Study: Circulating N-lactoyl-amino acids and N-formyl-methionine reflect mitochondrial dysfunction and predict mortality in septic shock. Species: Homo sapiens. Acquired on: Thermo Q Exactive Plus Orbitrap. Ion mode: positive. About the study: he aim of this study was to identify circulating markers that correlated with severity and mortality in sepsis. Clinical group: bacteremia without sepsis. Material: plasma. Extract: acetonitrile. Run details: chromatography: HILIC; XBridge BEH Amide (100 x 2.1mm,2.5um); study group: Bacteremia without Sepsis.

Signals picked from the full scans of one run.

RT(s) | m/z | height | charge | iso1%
181 | 584.258 | 7.8e4 | - | -
181 | 386.124 | 7.6e4 | - | -
181 | 141.139 | 7.2e4 | - | -
181 | 289.071 | 5.2e4 | - | -
181 | 312.126 | 5.0e4 | - | -
181 | 430.162 | 5.0e4 | - | -
181 | 330.098 | 3.7e4 | - | -
182 | 202.180 | 3.9e5 | 1 | 11
182 | 341.157 | 3.1e5 | 1 | 16
182 | 246.108 | 1.4e5 | - | -
182 | 136.062 | 1.1e5 | - | -
182 | 263.089 | 5.5e4 | - | -
182 | 201.022 | 4.6e4 | - | -
183 | 218.048 | 7.4e5 | 1 | 9
183 | 262.012 | 1.9e5 | 1 | 10
183 | 214.069 | 1.7e5 | - | -
183 | 174.076 | 1.0e5 | - | -
183 | 190.972 | 9.1e4 | - | -
183 | 121.065 | 7.5e4 | - | -
183 | 145.076 | 5.2e4 | - | -
183 | 240.030 | 4.8e4 | - | -
183 | 277.986 | 3.9e4 | - | -
183 | 236.998 | 3.9e4 | - | -
184 | 174.998 | 5.1e5 | 1 | 6
184 | 199.001 | 2.0e5 | - | -
184 | 203.043 | 1.5e5 | - | -
184 | 225.025 | 8.9e4 | - | -
184 | 200.997 | 7.5e4 | - | -
184 | 183.088 | 5.8e4 | - | -
184 | 321.976 | 4.0e4 | - | -
187 | 118.086 | 7.7e5 | - | -
187 | 175.002 | 7.1e5 | - | -
187 | 104.992 | 2.2e5 | - | -
187 | 261.094 | 1.7e5 | - | -
187 | 295.066 | 1.7e5 | - | -
187 | 174.103 | 1.6e5 | - | -
187 | 398.078 | 1.1e5 | - | -
187 | 200.054 | 9.2e4 | - | -
187 | 305.197 | 9.2e4 | - | -
187 | 308.183 | 7.6e4 | - | -
187 | 195.099 | 6.3e4 | - | -
188 | 188.176 | 4.4e5 | - | -
188 | 138.043 | 2.0e5 | - | -
188 | 182.104 | 1.2e5 | - | -
188 | 135.055 | 1.2e5 | - | -
188 | 226.068 | 1.1e5 | - | -
188 | 342.152 | 7.7e4 | - | -
188 | 257.149 | 5.7e4 | - | -
188 | 155.081 | 5.4e4 | - | -
189 | 180.066 | 5.9e5 | - | -
189 | 105.034 | 5.0e5 | - | -
189 | 481.067 | 2.8e5 | - | -
189 | 267.009 | 2.6e5 | - | -
189 | 125.071 | 2.4e5 | - | -
189 | 325.017 | 2.2e5 | - | -
189 | 417.165 | 2.0e5 | - | -
189 | 188.071 | 1.9e5 | - | -
189 | 118.065 | 1.5e5 | - | -
189 | 223.096 | 1.4e5 | - | -
189 | 289.040 | 1.1e5 | - | -
189 | 190.050 | 1.0e5 | - | -
191 | 376.096 | 1.2e6 | 1 | 15
191 | 257.113 | 6.0e5 | - | -
191 | 396.162 | 2.7e5 | - | -
191 | 267.058 | 2.2e5 | - | -
191 | 294.957 | 1.5e5 | - | -
191 | 337.142 | 1.0e5 | - | -
191 | 251.102 | 9.1e4 | - | -
191 | 228.032 | 8.9e4 | - | -
191 | 313.133 | 8.5e4 | - | -
191 | 317.056 | 7.7e4 | - | -
191 | 324.967 | 6.6e4 | - | -
191 | 243.134 | 5.3e4 | - | -
192 | 245.077 | 7.1e5 | 1 | 12
192 | 299.171 | 6.3e5 | - | -
192 | 80.948 | 5.2e5 | - | -
192 | 82.945 | 2.4e5 | - | -
192 | 245.027 | 2.0e5 | - | -
192 | 96.922 | 1.9e5 | - | -
192 | 603.265 | 1.3e5 | - | -
192 | 184.064 | 1.3e5 | - | -
192 | 450.201 | 1.1e5 | - | -
193 | 332.243 | 8.6e5 | 1 | 21
193 | 370.172 | 8.3e5 | - | -
193 | 114.058 | 7.8e5 | - | -
193 | 397.244 | 7.6e5 | - | -
193 | 152.022 | 6.9e5 | - | -
193 | 114.091 | 4.5e5 | - | -
193 | 193.163 | 3.5e5 | - | -
193 | 297.122 | 1.9e5 | - | -
193 | 563.379 | 1.8e5 | - | -
193 | 427.324 | 1.7e5 | - | -
193 | 177.074 | 1.3e5 | - | -
194 | 339.141 | 6.5e5 | 1 | 16
194 | 112.050 | 4.4e5 | - | -
194 | 99.043 | 3.4e5 | - | -
194 | 86.071 | 3.2e5 | - | -
194 | 274.201 | 2.5e5 | - | -
194 | 265.081 | 1.5e5 | - | -
195 | 307.065 | 2.5e5 | - | -
195 | 155.093 | 1.8e5 | - | -
195 | 302.196 | 1.3e5 | - | -
195 | 92.037 | 9.6e4 | - | -
195 | 72.044 | 9.3e4 | - | -
196 | 208.133 | 1.1e6 | 1 | 15
196 | 114.733 | 8.6e5 | 3 | 39
196 | 113.405 | 8.0e5 | - | -
196 | 371.166 | 4.3e5 | - | -
196 | 213.134 | 2.3e5 | - | -
196 | 256.300 | 2.2e5 | - | -
196 | 111.055 | 1.7e5 | - | -
198 | 226.082 | 3.6e5 | - | -
198 | 258.108 | 1.8e5 | - | -
198 | 71.048 | 1.6e5 | - | -
198 | 300.155 | 1.0e5 | - | -
199 | 124.087 | 4.3e5 | - | -
199 | 279.131 | 2.5e5 | - | -
200 | 200.074 | 6.7e5 | - | -
200 | 137.084 | 3.2e5 | - | -
200 | 330.227 | 1.6e5 | - | -
201 | 114.108 | 5.9e5 | - | -
202 | 96.044 | 4.6e5 | - | -
202 | 115.073 | 4.6e5 | - | -
204 | 312.130 | 5.1e5 | 1 | 19
204 | 426.321 | 4.3e5 | - | -
204 | 180.088 | 2.0e5 | - | -
204 | 554.143 | 1.5e5 | 1 | 37
204 | 272.185 | 1.4e5 | - | -
204 | 79.450 | 1.1e5 | - | -
204 | 373.273 | 6.7e4 | - | -
204 | 93.021 | 4.3e4 | - | -
204 | 183.065 | 4.2e4 | - | -
205 | 223.096 | 4.3e5 | - | -
205 | 133.050 | 1.7e5 | - | -
205 | 156.077 | 1.4e5 | - | -
205 | 157.061 | 1.4e5 | - | -
205 | 97.028 | 1.1e5 | - | -
205 | 230.175 | 1.1e5 | - | -
205 | 186.185 | 1.0e5 | - | -
205 | 205.034 | 1.0e5 | - | -
205 | 79.006 | 9.7e4 | - | -
205 | 230.140 | 6.4e4 | - | -
205 | 152.057 | 5.4e4 | - | -
205 | 105.034 | 4.9e4 | - | -
205 | 210.133 | 4.0e4 | - | -
206 | 229.082 | 3.0e5 | - | -
206 | 142.086 | 1.6e5 | - | -
206 | 114.128 | 1.3e5 | - | -
206 | 211.071 | 1.3e5 | - | -
206 | 292.154 | 7.1e4 | - | -
206 | 164.057 | 5.4e4 | - | -
207 | 135.055 | 3.9e5 | 1 | 10
207 | 88.076 | 3.7e5 | - | -
207 | 377.099 | 1.5e5 | - | -
207 | 257.149 | 1.2e5 | - | -
207 | 119.061 | 1.1e5 | - | -
207 | 182.117 | 9.1e4 | - | -
207 | 155.081 | 7.1e4 | - | -
207 | 83.086 | 6.9e4 | - | -
207 | 78.034 | 4.1e4 | - | -
207 | 118.069 | 3.8e4 | - | -
208 | 125.164 | 5.4e5 | - | -
208 | 240.071 | 4.2e5 | 1 | 11
208 | 159.051 | 3.3e5 | - | -
208 | 139.050 | 2.7e5 | - | -
208 | 160.133 | 2.6e5 | - | -
208 | 179.147 | 1.5e5 | - | -
208 | 206.094 | 1.3e5 | - | -
208 | 259.092 | 8.2e4 | - | -
208 | 122.024 | 7.1e4 | - | -
208 | 446.164 | 5.3e4 | - | -
208 | 208.091 | 4.8e4 | - | -
208 | 163.050 | 4.8e4 | - | -
208 | 174.149 | 4.5e4 | - | -
208 | 156.138 | 4.3e4 | - | -
210 | 165.076 | 1.9e5 | - | -
210 | 149.071 | 1.3e5 | - | -
210 | 228.032 | 9.6e4 | - | -
210 | 143.082 | 8.9e4 | - | -
210 | 127.073 | 8.8e4 | - | -
210 | 128.143 | 5.9e4 | - | -
210 | 177.054 | 5.8e4 | - | -
211 | 111.092 | 8.0e4 | - | -
211 | 252.086 | 5.2e4 | - | -
211 | 224.128 | 5.2e4 | - | -
211 | 184.097 | 4.6e4 | - | -
212 | 603.292 | 2.7e5 | 1 | 28
212 | 91.054 | 2.3e5 | - | -
212 | 621.303 | 1.7e5 | - | -
212 | 102.128 | 1.7e5 | - | -
212 | 377.145 | 1.2e5 | - | -
212 | 206.102 | 8.1e4 | - | -
212 | 110.071 | 7.4e4 | - | -
212 | 171.088 | 6.8e4 | - | -
212 | 99.044 | 5.7e4 | - | -
212 | 361.273 | 4.6e4 | - | -
212 | 522.179 | 4.4e4 | - | -
213 | 163.042 | 9.5e5 | 1 | 7
213 | 150.113 | 5.0e5 | - | -
213 | 126.066 | 4.6e5 | - | -
213 | 154.072 | 2.6e5 | - | -
213 | 298.115 | 2.5e5 | - | -
213 | 133.032 | 1.8e5 | - | -
213 | 330.227 | 1.7e5 | 1 | 22
213 | 120.011 | 1.2e5 | - | -
213 | 443.145 | 1.0e5 | 1 | 22
213 | 285.027 | 9.2e4 | - | -
213 | 79.672 | 8.4e4 | - | -
213 | 207.049 | 7.7e4 | - | -
213 | 597.303 | 7.7e4 | - | -
213 | 583.255 | 7.6e4 | - | -
213 | 416.316 | 4.9e4 | - | -
213 | 182.052 | 4.5e4 | - | -
215 | 146.118 | 2.4e5 | - | -
215 | 196.046 | 1.1e5 | - | -
215 | 579.293 | 9.7e4 | - | -
215 | 83.049 | 5.3e4 | - | -
216 | 112.051 | 7.0e5 | - | -
216 | 496.339 | 2.1e5 | - | -
216 | 158.118 | 1.5e5 | - | -
216 | 520.340 | 1.0e5 | - | -
216 | 192.069 | 9.9e4 | - | -
216 | 185.067 | 7.1e4 | - | -
216 | 524.371 | 6.8e4 | - | -
216 | 227.175 | 4.8e4 | - | -
216 | 244.093 | 4.8e4 | - | -
216 | 557.052 | 4.3e4 | - | -
216 | 150.058 | 4.1e4 | - | -
216 | 167.056 | 4.0e4 | - | -
217 | 464.191 | 7.2e5 | 1 | 23
217 | 91.054 | 4.7e5 | - | -
217 | 245.150 | 4.3e5 | 1 | 11
217 | 199.046 | 2.6e5 | - | -
217 | 344.041 | 2.2e5 | - | -
217 | 509.335 | 1.9e5 | - | -
217 | 192.105 | 1.8e5 | - | -
217 | 167.091 | 1.5e5 | - | -
217 | 445.054 | 1.4e5 | - | -
217 | 447.050 | 1.3e5 | - | -
217 | 158.081 | 1.2e5 | - | -
217 | 337.051 | 1.1e5 | - | -
217 | 147.065 | 1.0e5 | - | -
217 | 182.067 | 9.5e4 | - | -
217 | 197.128 | 7.2e4 | - | -
217 | 274.092 | 5.6e4 | - | -
217 | 144.102 | 5.0e4 | - | -
217 | 259.104 | 4.6e4 | - | -
217 | 713.116 | 4.5e4 | - | -
217 | 442.155 | 4.2e4 | - | -
217 | 472.555 | 4.2e4 | - | -
217 | 231.170 | 3.9e4 | - | -
218 | 342.044 | 1.1e6 | - | -
218 | 243.134 | 8.3e5 | 1 | 11
218 | 432.311 | 3.0e5 | - | -
218 | 181.038 | 2.8e5 | - | -
218 | 339.048 | 1.9e5 | - | -
218 | 219.076 | 1.9e5 | - | -
218 | 453.143 | 1.9e5 | - | -
218 | 78.784 | 9.9e4 | - | -
218 | 285.005 | 8.0e4 | - | -
218 | 478.197 | 7.7e4 | - | -
218 | 283.008 | 6.4e4 | - | -
218 | 311.548 | 6.0e4 | - | -
218 | 871.077 | 5.7e4 | - | -
218 | 443.056 | 5.4e4 | - | -
218 | 369.129 | 5.0e4 | - | -
218 | 366.548 | 4.9e4 | - | -
218 | 715.090 | 4.9e4 | - | -
218 | 713.093 | 4.9e4 | - | -
218 | 549.064 | 4.9e4 | - | -
218 | 394.047 | 4.8e4 | - | -
218 | 226.107 | 4.8e4 | - | -
218 | 199.180 | 4.5e4 | - | -
218 | 821.070 | 4.0e4 | - | -
218 | 553.558 | 3.9e4 | - | -
218 | 290.269 | 3.7e4 | - | -
220 | 148.043 | 6.6e5 | - | -
220 | 266.116 | 4.0e5 | - | -
220 | 312.547 | 7.9e4 | - | -
220 | 88.063 | 7.8e4 | - | -
220 | 417.554 | 6.4e4 | - | -
220 | 135.047 | 5.7e4 | - | -
220 | 194.070 | 5.6e4 | - | -
220 | 142.061 | 5.2e4 | - | -
220 | 714.565 | 4.4e4 | - | -
220 | 196.067 | 4.4e4 | - | -
220 | 313.545 | 3.9e4 | - | -
220 | 421.549 | 3.8e4 | - | -
221 | 136.076 | 1.1e6 | - | -
221 | 177.043 | 1.0e6 | - | -
221 | 391.053 | 1.0e6 | - | -
221 | 393.050 | 9.5e5 | - | -
221 | 501.053 | 8.9e5 | - | -
221 | 179.040 | 8.7e5 | - | -
221 | 285.047 | 8.3e5 | - | -
221 | 118.123 | 6.0e5 | - | -
221 | 707.075 | 6.0e5 | 1 | 8
221 | 414.300 | 5.8e5 | 1 | 29
221 | 552.059 | 5.4e5 | - | -
221 | 287.044 | 5.1e5 | - | -
221 | 450.047 | 5.1e5 | - | -
221 | 395.047 | 4.9e5 | - | -
221 | 283.050 | 4.8e5 | - | -
221 | 389.056 | 4.7e5 | - | -
221 | 114.055 | 4.4e5 | 1 | 7
221 | 554.056 | 4.3e5 | - | -
221 | 553.058 | 3.8e5 | - | -
221 | 304.129 | 3.7e5 | - | -
221 | 721.054 | 3.5e5 | - | -
221 | 158.154 | 3.5e5 | - | -
221 | 495.062 | 3.5e5 | - | -
221 | 83.060 | 3.4e5 | - | -
221 | 171.076 | 3.1e5 | - | -
221 | 551.061 | 3.0e5 | - | -
221 | 79.228 | 2.9e5 | - | -
221 | 323.171 | 2.7e5 | 1 | 16
221 | 101.071 | 2.4e5 | - | -
221 | 550.062 | 2.4e5 | - | -
221 | 99.055 | 2.3e5 | - | -
221 | 79.006 | 2.3e5 | - | -
221 | 452.206 | 2.3e5 | 1 | 32
221 | 660.063 | 2.3e5 | - | -
221 | 605.061 | 2.3e5 | 1 | 34
221 | 79.450 | 2.2e5 | - | -
221 | 219.113 | 2.1e5 | - | -
221 | 332.243 | 2.0e5 | 1 | 18
221 | 397.044 | 1.7e5 | - | -
221 | 289.041 | 1.6e5 | - | -
221 | 609.055 | 1.6e5 | - | -
221 | 124.039 | 1.5e5 | - | -
221 | 232.043 | 1.5e5 | - | -
221 | 662.060 | 1.4e5 | - | -
221 | 603.064 | 1.3e5 | 1 | 41
221 | 452.044 | 1.3e5 | - | -
221 | 73.076 | 1.2e5 | - | -
221 | 341.044 | 1.1e5 | - | -
221 | 230.046 | 1.1e5 | - | -
221 | 873.075 | 1.1e5 | - | -
221 | 79.672 | 1.1e5 | - | -
221 | 872.076 | 1.1e5 | - | -
221 | 310.176 | 9.9e4 | - | -
221 | 213.160 | 9.5e4 | - | -
221 | 418.553 | 9.3e4 | - | -
221 | 723.052 | 8.7e4 | - | -
221 | 301.139 | 8.6e4 | - | -
221 | 419.551 | 8.1e4 | - | -
221 | 111.044 | 7.8e4 | - | -
221 | 412.306 | 7.3e4 | - | -
221 | 145.032 | 7.1e4 | - | -
221 | 93.065 | 7.0e4 | - | -
221 | 131.082 | 6.9e4 | - | -
221 | 449.337 | 6.0e4 | - | -
221 | 449.047 | 5.8e4 | - | -
221 | 392.050 | 5.7e4 | - | -
221 | 870.078 | 5.6e4 | - | -
221 | 206.067 | 5.4e4 | - | -
221 | 170.045 | 5.2e4 | - | -
221 | 79.894 | 4.3e4 | - | -
221 | 310.550 | 4.3e4 | - | -
221 | 154.061 | 4.0e4 | - | -
221 | 95.024 | 3.8e4 | - | -
222 | 497.059 | 9.2e5 | - | -
222 | 182.081 | 8.1e5 | 1 | 10
222 | 442.059 | 7.1e5 | - | -
222 | 144.066 | 6.6e5 | 1 | 12
222 | 127.050 | 5.9e5 | 1 | 8
222 | 503.050 | 4.7e5 | - | -
222 | 302.123 | 4.7e5 | - | -
222 | 555.055 | 2.9e5 | - | -
222 | 76.039 | 2.7e5 | - | -
222 | 319.165 | 2.3e5 | 1 | 24
222 | 159.076 | 2.2e5 | - | -
222 | 205.064 | 2.1e5 | - | -
222 | 658.066 | 1.8e5 | - | -
222 | 556.053 | 1.8e5 | - | -
222 | 128.045 | 1.6e5 | - | -
222 | 173.081 | 1.6e5 | - | -
222 | 404.101 | 1.4e5 | - | -
222 | 252.144 | 1.4e5 | - | -
222 | 656.068 | 1.4e5 | - | -
222 | 126.022 | 1.3e5 | - | -
222 | 505.047 | 1.3e5 | - | -
222 | 98.060 | 1.2e5 | - | -
222 | 875.071 | 1.2e5 | 1 | 75
222 | 141.066 | 1.1e5 | - | -
222 | 313.085 | 1.0e5 | - | -
222 | 138.055 | 1.0e5 | - | -
222 | 292.158 | 9.4e4 | - | -
222 | 664.057 | 9.3e4 | - | -
222 | 118.050 | 9.2e4 | - | -
222 | 90.055 | 9.0e4 | - | -
222 | 224.091 | 8.8e4 | - | -
222 | 113.107 | 8.5e4 | - | -
222 | 167.107 | 7.9e4 | - | -
222 | 234.040 | 7.7e4 | - | -
222 | 168.032 | 7.5e4 | - | -
222 | 134.060 | 7.4e4 | - | -
222 | 611.052 | 6.6e4 | - | -
222 | 153.066 | 6.3e4 | - | -
222 | 271.227 | 6.3e4 | - | -
